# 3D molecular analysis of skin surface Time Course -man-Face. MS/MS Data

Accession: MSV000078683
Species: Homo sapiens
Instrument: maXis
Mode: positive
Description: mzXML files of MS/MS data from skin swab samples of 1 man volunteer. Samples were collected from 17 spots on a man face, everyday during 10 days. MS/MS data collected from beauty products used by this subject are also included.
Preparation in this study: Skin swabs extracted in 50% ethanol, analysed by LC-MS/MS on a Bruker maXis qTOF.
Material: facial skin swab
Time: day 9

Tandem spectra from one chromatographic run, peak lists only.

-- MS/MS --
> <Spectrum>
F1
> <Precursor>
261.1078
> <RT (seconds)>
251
|m/z|relative abundance|
|:---|:---|
|105.068|165|
|161.132|221|
|188.990|196|
|216.966|196|
|222.157|190|
|223.083|211|
|243.159|139|
|245.159|190|
|259.194|263|
|261.108|999|

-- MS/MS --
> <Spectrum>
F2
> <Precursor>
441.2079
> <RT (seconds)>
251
|m/z|relative abundance|
|:---|:---|
|129.065|87|
|161.094|101|
|198.079|87|
|276.008|129|
|289.298|119|
|329.235|91|
|330.139|105|
|373.163|89|
|399.992|91|
|441.210|999|

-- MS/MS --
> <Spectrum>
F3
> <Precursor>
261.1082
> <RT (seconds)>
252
|m/z|relative abundance|
|:---|:---|
|138.992|112|
|155.138|85|
|198.189|104|
|199.019|122|
|210.140|100|
|220.138|99|
|241.057|100|
|255.163|112|
|259.200|110|
|261.109|999|

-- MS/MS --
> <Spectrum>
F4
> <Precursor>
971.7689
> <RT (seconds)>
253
|m/z|relative abundance|
|:---|:---|
|337.919|781|
|339.920|999|
|340.930|419|
|469.152|362|
|561.396|379|
|654.891|443|
|684.089|362|
|725.065|362|
|947.062|370|
|949.943|419|

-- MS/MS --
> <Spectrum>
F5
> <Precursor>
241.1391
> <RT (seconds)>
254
|m/z|relative abundance|
|:---|:---|
|125.091|198|
|133.098|226|
|152.883|272|
|163.074|203|
|191.135|193|
|222.091|189|
|223.101|184|
|223.208|161|
|226.182|203|
|241.139|999|

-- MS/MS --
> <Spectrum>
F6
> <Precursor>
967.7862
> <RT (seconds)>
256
|m/z|relative abundance|
|:---|:---|
|241.137|145|
|273.050|156|
|337.921|999|
|338.920|185|
|339.918|210|
|340.933|166|
|652.865|315|
|654.837|224|
|912.465|159|
|934.931|235|

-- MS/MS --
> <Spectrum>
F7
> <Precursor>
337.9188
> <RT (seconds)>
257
|m/z|relative abundance|
|:---|:---|
|105.070|962|
|108.891|814|
|111.022|462|
|151.013|759|
|155.012|851|
|174.101|833|
|277.091|740|
|311.187|870|
|321.320|999|
|335.713|703|

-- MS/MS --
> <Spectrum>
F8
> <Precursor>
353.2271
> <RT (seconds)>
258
|m/z|relative abundance|
|:---|:---|
|123.167|124|
|132.010|105|
|234.038|98|
|287.163|87|
|310.131|85|
|311.159|115|
|339.296|89|
|350.745|133|
|351.219|218|
|353.230|999|

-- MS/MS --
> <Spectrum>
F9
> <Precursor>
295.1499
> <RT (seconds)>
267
|m/z|relative abundance|
|:---|:---|
|165.087|201|
|176.809|210|
|185.152|201|
|185.238|187|
|208.884|224|
|214.928|201|
|237.145|182|
|257.249|178|
|277.210|233|
|295.152|999|

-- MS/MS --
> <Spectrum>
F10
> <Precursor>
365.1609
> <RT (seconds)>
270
|m/z|relative abundance|
|:---|:---|
|207.107|687|
|239.150|791|
|250.186|853|
|283.193|791|
|309.171|916|
|329.170|812|
|333.140|770|
|344.219|999|
|363.177|707|
|363.222|812|

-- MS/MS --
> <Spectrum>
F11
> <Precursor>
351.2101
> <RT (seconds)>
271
|m/z|relative abundance|
|:---|:---|
|137.898|161|
|170.800|168|
|193.078|165|
|195.113|172|
|223.128|165|
|283.193|157|
|337.159|183|
|349.155|251|
|349.202|247|
|351.213|999|

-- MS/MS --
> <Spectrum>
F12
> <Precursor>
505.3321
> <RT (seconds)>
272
|m/z|relative abundance|
|:---|:---|
|281.127|73|
|317.957|80|
|412.960|87|
|417.251|73|
|418.878|82|
|453.468|82|
|482.208|94|
|485.738|133|
|494.187|75|
|505.333|999|

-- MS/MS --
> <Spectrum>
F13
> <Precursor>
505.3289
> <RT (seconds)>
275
|m/z|relative abundance|
|:---|:---|
|139.076|115|
|159.110|142|
|195.132|118|
|227.165|130|
|277.187|121|
|296.873|103|
|394.842|106|
|451.026|115|
|503.259|115|
|505.332|999|

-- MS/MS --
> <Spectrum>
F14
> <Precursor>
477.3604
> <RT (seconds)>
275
|m/z|relative abundance|
|:---|:---|
|154.964|144|
|171.060|152|
|173.160|167|
|204.962|179|
|250.179|999|
|250.209|194|
|251.176|163|
|313.212|167|
|319.229|167|
|475.310|225|

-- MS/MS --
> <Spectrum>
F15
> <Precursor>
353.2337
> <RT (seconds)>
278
|m/z|relative abundance|
|:---|:---|
|99.025|369|
|130.080|388|
|147.125|359|
|221.125|456|
|240.970|398|
|267.058|398|
|281.087|417|
|308.898|398|
|338.798|543|
|351.210|999|

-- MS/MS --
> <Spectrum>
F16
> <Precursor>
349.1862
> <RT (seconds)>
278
|m/z|relative abundance|
|:---|:---|
|264.961|500|
|293.269|359|
|307.155|531|
|313.209|468|
|326.025|765|
|329.838|78|
|337.411|999|
|347.180|437|
|347.217|734|
|347.257|500|

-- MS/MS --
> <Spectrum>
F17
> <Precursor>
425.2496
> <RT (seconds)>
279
|m/z|relative abundance|
|:---|:---|
|124.116|443|
|288.923|999|
|333.143|474|
|358.880|463|
|385.184|443|
|401.298|608|
|414.774|587|
|416.154|484|
|422.283|474|
|425.248|783|

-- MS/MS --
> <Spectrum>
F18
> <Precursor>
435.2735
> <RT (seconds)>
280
|m/z|relative abundance|
|:---|:---|
|263.163|477|
|309.150|466|
|320.130|322|
|321.209|355|
|331.148|621|
|381.253|333|
|433.182|444|
|433.262|433|
|435.268|999|
|435.275|400|

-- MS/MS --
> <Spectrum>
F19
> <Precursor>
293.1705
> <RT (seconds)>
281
|m/z|relative abundance|
|:---|:---|
|107.089|767|
|167.101|892|
|169.078|642|
|177.172|892|
|180.138|696|
|199.165|589|
|213.157|535|
|230.130|999|
|255.010|749|
|275.206|892|

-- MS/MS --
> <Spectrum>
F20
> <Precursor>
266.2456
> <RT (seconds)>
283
|m/z|relative abundance|
|:---|:---|
|99.047|783|
|107.069|982|
|125.060|766|
|191.125|999|
|205.079|783|
|228.073|749|
|234.221|732|
|246.214|732|
|249.111|783|
|260.127|766|

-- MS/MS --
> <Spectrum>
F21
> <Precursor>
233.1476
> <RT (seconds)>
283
|m/z|relative abundance|
|:---|:---|
|122.071|388|
|135.085|456|
|149.934|344|
|191.127|827|
|200.129|491|
|209.074|353|
|209.135|388|
|220.123|362|
|221.120|388|
|233.150|999|

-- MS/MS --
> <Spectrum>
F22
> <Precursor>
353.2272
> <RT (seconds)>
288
|m/z|relative abundance|
|:---|:---|
|135.080|598|
|226.967|514|
|264.146|504|
|289.142|392|
|295.236|430|
|315.065|728|
|336.173|383|
|351.170|579|
|351.207|411|
|353.232|999|

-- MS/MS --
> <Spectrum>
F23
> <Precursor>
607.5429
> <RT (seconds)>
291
|m/z|relative abundance|
|:---|:---|
|241.226|318|
|297.679|306|
|302.288|358|
|323.267|999|
|324.277|289|
|332.922|283|
|387.203|231|
|415.018|289|
|545.300|260|
|593.352|294|

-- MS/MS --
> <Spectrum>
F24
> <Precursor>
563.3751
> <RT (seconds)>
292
|m/z|relative abundance|
|:---|:---|
|233.107|112|
|240.229|117|
|323.263|334|
|365.190|100|
|441.189|117|
|441.708|105|
|536.704|112|
|541.292|105|
|547.343|117|
|563.376|999|

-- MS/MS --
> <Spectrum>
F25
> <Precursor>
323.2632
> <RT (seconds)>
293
|m/z|relative abundance|
|:---|:---|
|145.047|174|
|157.935|187|
|164.107|187|
|216.114|230|
|219.194|170|
|262.131|183|
|262.211|999|
|263.241|195|
|264.227|293|
|280.225|179|

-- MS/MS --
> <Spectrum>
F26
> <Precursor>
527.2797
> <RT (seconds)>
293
|m/z|relative abundance|
|:---|:---|
|175.106|198|
|188.118|150|
|226.943|150|
|293.215|178|
|302.015|160|
|389.160|153|
|423.802|153|
|483.683|195|
|525.216|171|
|527.284|999|

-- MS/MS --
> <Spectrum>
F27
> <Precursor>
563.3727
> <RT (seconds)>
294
|m/z|relative abundance|
|:---|:---|
|249.142|101|
|298.114|110|
|309.140|103|
|321.128|120|
|323.272|210|
|324.295|99|
|353.150|125|
|509.350|99|
|542.270|99|
|563.379|999|

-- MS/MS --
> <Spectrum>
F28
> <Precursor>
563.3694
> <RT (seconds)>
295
|m/z|relative abundance|
|:---|:---|
|164.122|102|
|193.127|107|
|299.175|128|
|320.019|105|
|323.261|136|
|417.105|107|
|444.292|114|
|516.291|147|
|543.327|107|
|563.377|999|

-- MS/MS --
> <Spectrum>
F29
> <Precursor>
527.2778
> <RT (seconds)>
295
|m/z|relative abundance|
|:---|:---|
|195.917|472|
|249.155|500|
|273.188|426|
|277.170|472|
|295.222|389|
|364.274|481|
|408.037|389|
|439.293|490|
|461.159|426|
|527.278|999|

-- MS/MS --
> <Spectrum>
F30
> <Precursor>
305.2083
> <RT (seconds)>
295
|m/z|relative abundance|
|:---|:---|
|96.086|340|
|220.898|417|
|235.120|406|
|242.235|450|
|246.076|428|
|262.108|417|
|288.216|483|
|303.191|483|
|303.292|736|
|305.205|999|

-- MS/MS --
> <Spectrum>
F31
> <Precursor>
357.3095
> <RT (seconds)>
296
|m/z|relative abundance|
|:---|:---|
|91.054|218|
|154.123|246|
|180.798|246|
|223.062|340|
|231.975|229|
|254.249|999|
|256.264|218|
|288.919|268|
|316.115|246|
|339.300|290|

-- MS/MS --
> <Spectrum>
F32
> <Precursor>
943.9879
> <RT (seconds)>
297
|m/z|relative abundance|
|:---|:---|
|128.950|168|
|136.832|150|
|189.088|193|
|840.004|157|
|846.448|161|
|898.440|150|
|899.639|150|
|902.023|150|
|909.294|161|
|943.990|999|

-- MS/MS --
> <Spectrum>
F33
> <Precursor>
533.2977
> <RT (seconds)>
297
|m/z|relative abundance|
|:---|:---|
|150.154|353|
|160.083|327|
|293.174|294|
|420.240|403|
|437.189|378|
|463.213|311|
|499.329|344|
|530.951|420|
|531.294|999|
|531.393|403|

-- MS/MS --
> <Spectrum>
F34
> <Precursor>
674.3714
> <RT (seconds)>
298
|m/z|relative abundance|
|:---|:---|
|158.962|431|
|217.970|509|
|321.199|441|
|336.782|500|
|509.336|568|
|519.266|500|
|623.688|441|
|624.091|431|
|650.544|735|
|674.369|999|

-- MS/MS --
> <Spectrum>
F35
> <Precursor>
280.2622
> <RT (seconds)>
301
|m/z|relative abundance|
|:---|:---|
|93.053|172|
|106.064|207|
|123.078|164|
|135.004|215|
|163.139|177|
|193.163|194|
|193.928|177|
|201.161|194|
|278.243|245|
|280.263|999|

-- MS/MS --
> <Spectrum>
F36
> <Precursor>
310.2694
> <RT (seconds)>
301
|m/z|relative abundance|
|:---|:---|
|118.943|344|
|211.131|319|
|211.976|344|
|222.751|344|
|235.236|439|
|245.122|370|
|263.205|250|
|273.149|431|
|275.219|439|
|310.270|999|

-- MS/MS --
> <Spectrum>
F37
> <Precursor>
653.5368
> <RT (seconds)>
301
|m/z|relative abundance|
|:---|:---|
|259.127|509|
|287.133|389|
|290.118|453|
|338.263|999|
|339.260|379|
|375.231|435|
|438.305|472|
|474.276|564|
|610.448|389|
|629.283|509|

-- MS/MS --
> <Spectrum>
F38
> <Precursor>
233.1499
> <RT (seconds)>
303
|m/z|relative abundance|
|:---|:---|
|82.990|434|
|135.066|652|
|135.126|145|
|163.933|709|
|213.027|565|
|214.021|666|
|231.139|507|
|233.148|999|

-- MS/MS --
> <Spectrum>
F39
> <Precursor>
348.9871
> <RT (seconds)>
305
|m/z|relative abundance|
|:---|:---|
|86.970|254|
|124.025|260|
|155.193|214|
|233.755|225|
|241.183|208|
|279.152|329|
|282.213|237|
|287.190|214|
|308.122|335|
|347.232|999|

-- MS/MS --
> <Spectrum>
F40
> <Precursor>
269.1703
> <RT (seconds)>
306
|m/z|relative abundance|
|:---|:---|
|131.085|189|
|165.169|189|
|203.185|197|
|217.081|265|
|229.209|285|
|231.191|221|
|236.083|241|
|237.025|205|
|254.251|999|
|267.159|297|

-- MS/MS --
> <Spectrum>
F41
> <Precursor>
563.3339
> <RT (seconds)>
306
|m/z|relative abundance|
|:---|:---|
|151.070|108|
|159.110|108|
|221.185|110|
|239.126|101|
|317.351|122|
|373.205|108|
|475.949|136|
|529.260|101|
|561.347|131|
|563.337|999|

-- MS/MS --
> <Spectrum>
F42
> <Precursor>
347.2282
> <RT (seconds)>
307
|m/z|relative abundance|
|:---|:---|
|132.076|217|
|188.093|312|
|200.087|270|
|224.080|264|
|242.241|301|
|272.981|238|
|279.159|233|
|308.129|233|
|309.122|360|
|347.230|999|

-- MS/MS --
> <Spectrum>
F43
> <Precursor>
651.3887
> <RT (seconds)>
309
|m/z|relative abundance|
|:---|:---|
|231.127|77|
|231.239|68|
|290.312|74|
|436.224|68|
|507.257|76|
|509.143|74|
|542.219|68|
|546.277|76|
|647.841|82|
|651.393|999|

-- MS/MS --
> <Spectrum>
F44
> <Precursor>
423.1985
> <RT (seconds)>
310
|m/z|relative abundance|
|:---|:---|
|173.003|101|
|220.936|92|
|251.138|106|
|267.159|106|
|291.160|94|
|310.219|130|
|355.233|99|
|382.272|97|
|421.247|116|
|423.201|999|

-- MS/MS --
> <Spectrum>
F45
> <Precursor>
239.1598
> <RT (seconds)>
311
|m/z|relative abundance|
|:---|:---|
|95.086|248|
|139.001|162|
|151.097|274|
|192.945|211|
|203.139|166|
|205.193|153|
|215.036|135|
|237.111|230|
|237.214|185|
|239.162|999|

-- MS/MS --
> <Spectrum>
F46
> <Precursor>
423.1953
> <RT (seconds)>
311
|m/z|relative abundance|
|:---|:---|
|135.008|241|
|155.103|227|
|270.206|246|
|303.143|241|
|346.227|218|
|352.862|317|
|356.171|194|
|421.208|204|
|421.259|379|
|423.195|999|

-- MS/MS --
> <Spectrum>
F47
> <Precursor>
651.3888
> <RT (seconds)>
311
|m/z|relative abundance|
|:---|:---|
|121.066|565|
|215.956|413|
|240.096|391|
|269.160|391|
|288.923|597|
|289.099|423|
|307.197|402|
|337.122|521|
|405.258|413|
|651.396|999|

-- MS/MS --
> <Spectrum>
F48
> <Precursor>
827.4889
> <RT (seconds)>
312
|m/z|relative abundance|
|:---|:---|
|155.069|141|
|241.081|128|
|405.219|117|
|431.143|112|
|538.836|125|
|644.406|107|
|645.862|110|
|671.843|125|
|791.071|110|
|827.491|999|

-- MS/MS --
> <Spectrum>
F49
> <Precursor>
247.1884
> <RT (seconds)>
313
|m/z|relative abundance|
|:---|:---|
|134.092|400|
|135.050|599|
|155.076|400|
|155.142|566|
|156.141|488|
|215.103|544|
|227.195|477|
|229.169|744|
|245.099|544|
|245.154|999|

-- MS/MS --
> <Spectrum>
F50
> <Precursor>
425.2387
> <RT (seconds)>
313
|m/z|relative abundance|
|:---|:---|
|192.160|178|
|197.092|196|
|205.044|232|
|283.153|205|
|288.145|187|
|322.281|205|
|349.155|210|
|401.677|192|
|423.246|263|
|425.243|999|

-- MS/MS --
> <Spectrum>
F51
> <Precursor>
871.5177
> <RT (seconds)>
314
|m/z|relative abundance|
|:---|:---|
|327.126|277|
|349.170|270|
|421.081|432|
|471.262|263|
|670.838|257|
|741.422|310|
|803.260|270|
|816.235|263|
|868.454|263|
|871.521|999|

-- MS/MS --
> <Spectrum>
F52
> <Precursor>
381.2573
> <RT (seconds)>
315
|m/z|relative abundance|
|:---|:---|
|175.958|448|
|243.088|401|
|287.193|401|
|297.109|430|
|297.212|392|
|328.236|392|
|341.691|439|
|357.193|420|
|365.239|523|
|381.261|999|

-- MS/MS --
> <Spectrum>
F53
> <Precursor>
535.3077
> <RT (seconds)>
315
|m/z|relative abundance|
|:---|:---|
|265.104|302|
|301.054|323|
|367.086|316|
|480.213|367|
|491.267|323|
|524.308|388|
|524.819|417|
|532.364|331|
|533.196|316|
|535.309|999|

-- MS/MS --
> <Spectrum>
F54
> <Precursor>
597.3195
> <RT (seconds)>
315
|m/z|relative abundance|
|:---|:---|
|192.069|255|
|211.082|261|
|250.927|228|
|310.304|244|
|330.218|233|
|342.832|222|
|397.722|255|
|456.112|233|
|525.334|261|
|595.346|999|

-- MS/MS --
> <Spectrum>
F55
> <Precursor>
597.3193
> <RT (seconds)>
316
|m/z|relative abundance|
|:---|:---|
|194.044|258|
|228.135|269|
|264.948|192|
|311.131|176|
|391.255|263|
|572.666|280|
|576.182|263|
|590.357|187|
|595.333|192|
|597.313|999|

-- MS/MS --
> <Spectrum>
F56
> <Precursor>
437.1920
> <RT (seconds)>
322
|m/z|relative abundance|
|:---|:---|
|121.038|96|
|123.078|106|
|154.927|86|
|182.037|114|
|311.120|118|
|355.300|86|
|390.154|108|
|397.167|90|
|435.273|146|
|437.194|999|

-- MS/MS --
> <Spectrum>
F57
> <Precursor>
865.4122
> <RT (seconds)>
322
|m/z|relative abundance|
|:---|:---|
|142.941|271|
|160.950|80|
|268.274|90|
|293.211|81|
|311.125|628|
|312.133|231|
|314.126|85|
|599.264|999|
|600.271|535|
|601.269|371|

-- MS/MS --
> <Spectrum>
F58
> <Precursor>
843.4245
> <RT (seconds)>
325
|m/z|relative abundance|
|:---|:---|
|142.938|205|
|255.121|56|
|310.184|53|
|311.126|999|
|312.131|182|
|312.361|55|
|313.124|135|
|391.086|52|
|577.281|66|
|578.290|73|

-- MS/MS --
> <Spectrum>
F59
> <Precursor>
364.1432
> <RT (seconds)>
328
|m/z|relative abundance|
|:---|:---|
|136.914|534|
|218.143|398|
|243.178|495|
|305.113|999|
|321.145|437|
|323.113|534|
|341.129|601|
|344.332|456|
|362.240|417|
|362.422|514|

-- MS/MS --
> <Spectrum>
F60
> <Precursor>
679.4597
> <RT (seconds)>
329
|m/z|relative abundance|
|:---|:---|
|333.779|207|
|369.194|226|
|437.177|259|
|475.345|183|
|547.249|187|
|584.317|269|
|596.242|216|
|612.267|187|
|659.478|187|
|679.460|999|

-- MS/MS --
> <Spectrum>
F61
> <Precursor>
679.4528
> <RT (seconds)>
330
|m/z|relative abundance|
|:---|:---|
|335.239|101|
|413.280|90|
|449.834|90|
|595.253|120|
|613.299|94|
|652.703|114|
|663.389|90|
|677.167|103|
|677.400|107|
|679.460|999|

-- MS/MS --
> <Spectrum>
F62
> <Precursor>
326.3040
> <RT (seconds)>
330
|m/z|relative abundance|
|:---|:---|
|119.093|585|
|209.794|742|
|222.759|785|
|241.189|614|
|246.123|771|
|268.263|599|
|285.285|928|
|286.270|685|
|308.298|999|
|311.126|614|

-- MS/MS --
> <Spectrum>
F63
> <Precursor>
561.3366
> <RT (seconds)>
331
|m/z|relative abundance|
|:---|:---|
|246.151|856|
|313.255|731|
|323.139|963|
|329.249|999|
|343.182|803|
|345.198|928|
|385.044|731|
|543.345|767|
|544.343|856|
|559.341|731|

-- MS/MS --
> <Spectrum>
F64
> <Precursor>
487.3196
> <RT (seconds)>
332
|m/z|relative abundance|
|:---|:---|
|183.059|140|
|211.959|132|
|219.062|158|
|311.134|155|
|357.043|128|
|364.091|143|
|419.201|143|
|484.392|132|
|485.291|234|
|487.321|999|

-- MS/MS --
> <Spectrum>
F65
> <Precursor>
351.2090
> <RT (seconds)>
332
|m/z|relative abundance|
|:---|:---|
|109.059|72|
|142.935|105|
|253.167|74|
|308.011|63|
|311.126|999|
|312.127|195|
|313.120|69|
|329.134|58|
|345.125|54|
|349.234|51|

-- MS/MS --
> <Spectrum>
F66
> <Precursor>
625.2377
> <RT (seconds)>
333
|m/z|relative abundance|
|:---|:---|
|137.030|197|
|258.899|144|
|337.104|999|
|338.105|364|
|339.102|164|
|491.298|154|
|587.406|206|
|591.329|174|
|599.327|147|
|621.409|147|

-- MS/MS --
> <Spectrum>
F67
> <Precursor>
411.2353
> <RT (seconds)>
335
|m/z|relative abundance|
|:---|:---|
|89.057|279|
|119.086|298|
|130.050|254|
|146.104|335|
|197.078|254|
|222.917|292|
|372.202|279|
|373.101|298|
|409.304|267|
|411.235|999|

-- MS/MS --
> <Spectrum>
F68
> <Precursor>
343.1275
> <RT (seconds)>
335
|m/z|relative abundance|
|:---|:---|
|122.076|329|
|210.926|329|
|261.175|267|
|285.170|294|
|303.154|294|
|317.170|356|
|323.117|383|
|328.196|322|
|341.127|280|
|343.130|999|

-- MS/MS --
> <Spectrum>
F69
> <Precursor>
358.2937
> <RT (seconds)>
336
|m/z|relative abundance|
|:---|:---|
|104.065|296|
|122.082|333|
|211.137|333|
|217.879|385|
|238.216|318|
|247.163|348|
|315.178|281|
|321.249|311|
|322.277|348|
|358.295|999|

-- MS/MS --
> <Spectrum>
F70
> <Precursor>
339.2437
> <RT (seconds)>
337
|m/z|relative abundance|
|:---|:---|
|106.009|286|
|138.071|183|
|221.117|188|
|254.842|258|
|269.134|202|
|275.179|239|
|281.181|239|
|297.092|216|
|317.174|225|
|337.102|999|

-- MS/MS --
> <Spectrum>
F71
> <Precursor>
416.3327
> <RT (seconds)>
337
|m/z|relative abundance|
|:---|:---|
|110.078|243|
|119.084|206|
|182.023|217|
|209.964|238|
|257.157|196|
|305.240|206|
|373.108|354|
|391.058|312|
|391.113|259|
|416.336|999|

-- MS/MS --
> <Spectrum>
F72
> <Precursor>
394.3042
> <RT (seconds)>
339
|m/z|relative abundance|
|:---|:---|
|110.069|309|
|151.040|214|
|155.972|133|
|311.134|263|
|325.136|164|
|333.205|206|
|348.291|153|
|365.144|164|
|381.280|141|
|394.307|999|

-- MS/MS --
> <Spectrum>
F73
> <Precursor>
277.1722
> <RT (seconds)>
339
|m/z|relative abundance|
|:---|:---|
|173.133|155|
|211.096|355|
|217.118|229|
|221.973|326|
|233.931|333|
|259.123|311|
|273.139|192|
|275.149|215|
|275.278|289|
|277.175|999|

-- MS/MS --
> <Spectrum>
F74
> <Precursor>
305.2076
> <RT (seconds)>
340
|m/z|relative abundance|
|:---|:---|
|220.061|306|
|233.189|233|
|251.141|253|
|257.278|306|
|266.217|300|
|271.215|313|
|289.203|226|
|303.195|220|
|303.235|353|
|305.207|999|

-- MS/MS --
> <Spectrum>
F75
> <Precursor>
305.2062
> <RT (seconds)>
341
|m/z|relative abundance|
|:---|:---|
|195.096|112|
|225.058|82|
|265.188|77|
|278.175|90|
|285.304|100|
|289.187|120|
|291.231|97|
|303.192|77|
|303.317|90|
|305.211|999|

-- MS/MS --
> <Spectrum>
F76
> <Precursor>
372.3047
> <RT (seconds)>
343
|m/z|relative abundance|
|:---|:---|
|204.905|771|
|211.203|841|
|255.228|754|
|268.156|999|
|269.236|771|
|314.231|561|
|315.220|806|
|361.283|701|
|369.252|981|
|370.293|806|

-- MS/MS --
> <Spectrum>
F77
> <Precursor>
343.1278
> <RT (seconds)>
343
|m/z|relative abundance|
|:---|:---|
|93.065|453|
|169.015|426|
|219.203|361|
|225.190|426|
|227.187|481|
|240.223|444|
|303.161|389|
|341.125|407|
|341.260|481|
|343.130|999|

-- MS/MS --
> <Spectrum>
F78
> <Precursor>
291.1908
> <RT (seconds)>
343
|m/z|relative abundance|
|:---|:---|
|191.012|835|
|220.927|617|
|232.166|599|
|233.144|744|
|271.156|999|
|279.129|472|
|289.167|799|
|289.204|436|

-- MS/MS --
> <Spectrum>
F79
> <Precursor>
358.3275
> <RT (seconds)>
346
|m/z|relative abundance|
|:---|:---|
|233.947|300|
|294.867|364|
|297.181|278|
|301.216|335|
|315.171|321|
|315.199|300|
|322.308|999|
|338.282|314|
|356.175|335|
|356.212|321|

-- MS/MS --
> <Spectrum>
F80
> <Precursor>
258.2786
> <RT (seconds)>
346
|m/z|relative abundance|
|:---|:---|
|148.119|201|
|165.128|178|
|175.900|169|
|179.188|205|
|187.128|164|
|197.030|187|
|219.135|128|
|256.140|214|
|256.301|999|
|258.280|552|

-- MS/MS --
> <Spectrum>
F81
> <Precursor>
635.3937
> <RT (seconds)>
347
|m/z|relative abundance|
|:---|:---|
|118.089|221|
|158.962|187|
|165.879|200|
|330.352|221|
|363.924|191|
|515.350|247|
|565.279|289|
|594.003|208|
|625.394|191|
|635.396|999|

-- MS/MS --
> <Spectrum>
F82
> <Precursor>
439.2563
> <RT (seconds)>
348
|m/z|relative abundance|
|:---|:---|
|209.117|330|
|221.161|483|
|266.294|443|
|310.159|346|
|327.216|338|
|400.187|298|
|418.321|290|
|437.199|596|
|437.251|774|
|439.257|999|

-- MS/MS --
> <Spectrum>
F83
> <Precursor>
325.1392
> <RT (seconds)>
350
|m/z|relative abundance|
|:---|:---|
|95.084|96|
|135.052|98|
|142.940|345|
|200.126|98|
|255.309|94|
|258.761|96|
|293.034|116|
|301.942|103|
|319.204|94|
|325.140|999|

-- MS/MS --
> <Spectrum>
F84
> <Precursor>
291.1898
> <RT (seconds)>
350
|m/z|relative abundance|
|:---|:---|
|106.041|60|
|107.087|79|
|141.095|59|
|166.805|60|
|231.210|74|
|238.766|87|
|275.199|193|
|289.183|59|
|289.291|69|
|291.193|999|

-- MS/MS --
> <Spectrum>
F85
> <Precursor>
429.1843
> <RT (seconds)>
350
|m/z|relative abundance|
|:---|:---|
|222.908|324|
|225.155|895|
|243.160|460|
|315.185|292|
|349.140|675|
|350.290|292|
|385.159|681|
|390.157|350|
|419.265|383|
|429.191|999|

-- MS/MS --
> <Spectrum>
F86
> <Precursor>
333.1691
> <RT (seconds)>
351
|m/z|relative abundance|
|:---|:---|
|238.059|79|
|253.212|999|
|254.216|235|
|255.153|83|
|271.195|79|
|294.197|79|
|295.195|101|
|313.177|87|
|317.216|83|
|331.190|85|

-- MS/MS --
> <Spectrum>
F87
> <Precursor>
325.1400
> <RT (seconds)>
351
|m/z|relative abundance|
|:---|:---|
|142.943|204|
|167.139|111|
|261.204|81|
|285.146|128|
|286.280|60|
|303.271|106|
|322.073|58|
|323.214|101|
|325.143|999|

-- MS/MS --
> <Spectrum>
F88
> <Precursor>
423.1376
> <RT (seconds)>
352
|m/z|relative abundance|
|:---|:---|
|118.975|344|
|144.949|293|
|173.162|465|
|319.215|327|
|355.151|999|
|356.147|594|
|388.147|301|
|390.299|310|
|399.160|439|
|421.232|301|

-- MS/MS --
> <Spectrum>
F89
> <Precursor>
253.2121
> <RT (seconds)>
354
|m/z|relative abundance|
|:---|:---|
|90.040|478|
|93.078|452|
|97.099|478|
|121.101|417|
|135.115|521|
|217.194|999|
|219.201|495|
|219.219|408|
|235.209|652|
|253.214|860|

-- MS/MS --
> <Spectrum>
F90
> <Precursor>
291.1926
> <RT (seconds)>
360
|m/z|relative abundance|
|:---|:---|
|99.061|394|
|126.964|365|
|161.105|490|
|186.074|355|
|189.113|384|
|246.226|288|
|254.712|394|
|289.139|403|
|289.160|336|
|291.196|999|

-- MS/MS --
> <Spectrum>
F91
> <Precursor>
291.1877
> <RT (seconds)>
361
|m/z|relative abundance|
|:---|:---|
|160.136|481|
|185.133|329|
|233.086|493|
|237.900|63|
|271.097|417|
|275.268|443|
|289.157|999|

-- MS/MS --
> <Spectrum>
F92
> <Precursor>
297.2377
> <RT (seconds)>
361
|m/z|relative abundance|
|:---|:---|
|158.125|265|
|199.137|423|
|199.168|298|
|201.164|238|
|214.916|258|
|232.275|390|
|250.234|265|
|281.979|298|
|295.157|377|
|297.240|999|

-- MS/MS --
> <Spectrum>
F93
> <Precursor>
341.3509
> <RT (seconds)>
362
|m/z|relative abundance|
|:---|:---|
|144.930|353|
|167.925|313|
|228.117|306|
|298.734|373|
|321.174|266|
|323.196|306|
|339.154|553|
|339.208|260|
|339.246|233|
|341.354|999|

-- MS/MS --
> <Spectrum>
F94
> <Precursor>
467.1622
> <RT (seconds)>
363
|m/z|relative abundance|
|:---|:---|
|128.065|95|
|203.108|97|
|319.212|119|
|365.155|108|
|386.909|119|
|399.177|999|
|400.186|174|
|401.174|163|
|465.162|260|
|465.241|104|

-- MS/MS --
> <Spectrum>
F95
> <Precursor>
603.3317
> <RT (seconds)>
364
|m/z|relative abundance|
|:---|:---|
|182.846|74|
|289.170|69|
|322.259|69|
|417.747|74|
|441.289|66|
|468.290|79|
|518.595|82|
|601.327|66|
|601.385|68|
|603.335|999|

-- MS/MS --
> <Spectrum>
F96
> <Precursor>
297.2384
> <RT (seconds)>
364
|m/z|relative abundance|
|:---|:---|
|122.100|149|
|127.080|209|
|167.920|123|
|189.045|108|
|229.080|130|
|257.247|157|
|276.260|119|
|282.276|153|
|295.243|149|
|297.239|999|

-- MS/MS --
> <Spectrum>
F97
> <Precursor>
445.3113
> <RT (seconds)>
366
|m/z|relative abundance|
|:---|:---|
|109.107|72|
|165.085|61|
|279.305|75|
|293.024|59|
|305.132|61|
|319.222|68|
|374.367|65|
|413.292|71|
|443.208|220|
|445.314|999|

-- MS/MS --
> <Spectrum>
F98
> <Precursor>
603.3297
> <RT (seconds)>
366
|m/z|relative abundance|
|:---|:---|
|84.993|72|
|142.952|74|
|263.128|91|
|399.179|146|
|434.501|71|
|441.289|78|
|535.195|72|
|596.310|72|
|599.853|70|
|603.334|999|

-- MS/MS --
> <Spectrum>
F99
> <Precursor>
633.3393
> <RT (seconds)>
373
|m/z|relative abundance|
|:---|:---|
|142.939|122|
|176.989|84|
|289.173|83|
|339.157|999|
|340.162|215|
|358.176|111|
|365.140|122|
|567.335|95|
|603.892|91|
|611.378|87|

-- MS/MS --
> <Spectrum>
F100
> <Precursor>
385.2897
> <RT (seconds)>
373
|m/z|relative abundance|
|:---|:---|
|179.119|39|
|197.081|276|
|254.194|164|
|314.214|302|
|325.239|197|
|339.179|53|
|348.178|184|
|383.207|164|
|385.292|999|
